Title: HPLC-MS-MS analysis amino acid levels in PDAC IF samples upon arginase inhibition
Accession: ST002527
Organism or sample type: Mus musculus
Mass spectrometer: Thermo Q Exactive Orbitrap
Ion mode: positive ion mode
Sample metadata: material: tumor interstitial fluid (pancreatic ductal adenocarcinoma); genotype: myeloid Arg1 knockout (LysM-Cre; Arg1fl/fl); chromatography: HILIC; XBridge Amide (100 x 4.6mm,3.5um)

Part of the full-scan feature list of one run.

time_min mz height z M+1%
10.77 148.060 1.0e5 - -
10.77 341.987 9.1e4 - -
10.77 279.987 9.0e4 - -
10.77 323.067 6.6e4 - -
10.77 132.077 5.8e4 - -
10.77 364.044 5.1e4 - -
10.80 184.080 1.8e5 - -
10.80 433.330 3.3e4 - -
10.85 400.147 3.7e4 - -
10.85 181.120 3.4e4 - -
10.85 137.071 3.3e4 - -
10.87 434.891 7.6e4 - -
10.87 199.001 5.3e4 - -
10.87 281.021 3.6e4 - -
10.87 294.929 3.1e4 - -
10.87 417.864 2.8e4 - -
10.90 184.089 4.5e4 - -
10.92 258.663 3.5e4 - -
10.92 243.099 3.4e4 - -
10.95 279.005 2.7e4 - -
10.97 259.985 6.9e4 - -
10.97 186.112 2.7e4 - -
11.00 184.082 2.4e5 - -
11.00 399.144 2.0e5 - -
11.00 184.066 2.0e5 - -
11.00 162.112 1.6e5 - -
11.00 155.087 8.3e4 - -
11.00 348.069 7.8e4 - -
11.00 184.101 5.1e4 - -
11.00 172.119 4.1e4 - -
11.00 132.107 2.7e4 - -
11.02 164.074 1.5e5 - -
11.02 262.050 1.1e5 - -
11.02 146.171 3.9e4 - -
11.02 139.123 3.7e4 - -
11.05 184.046 5.8e4 - -
11.05 96.928 3.6e4 - -
11.05 173.021 3.5e4 - -
11.05 138.116 2.9e4 - -
11.07 159.157 3.1e4 - -
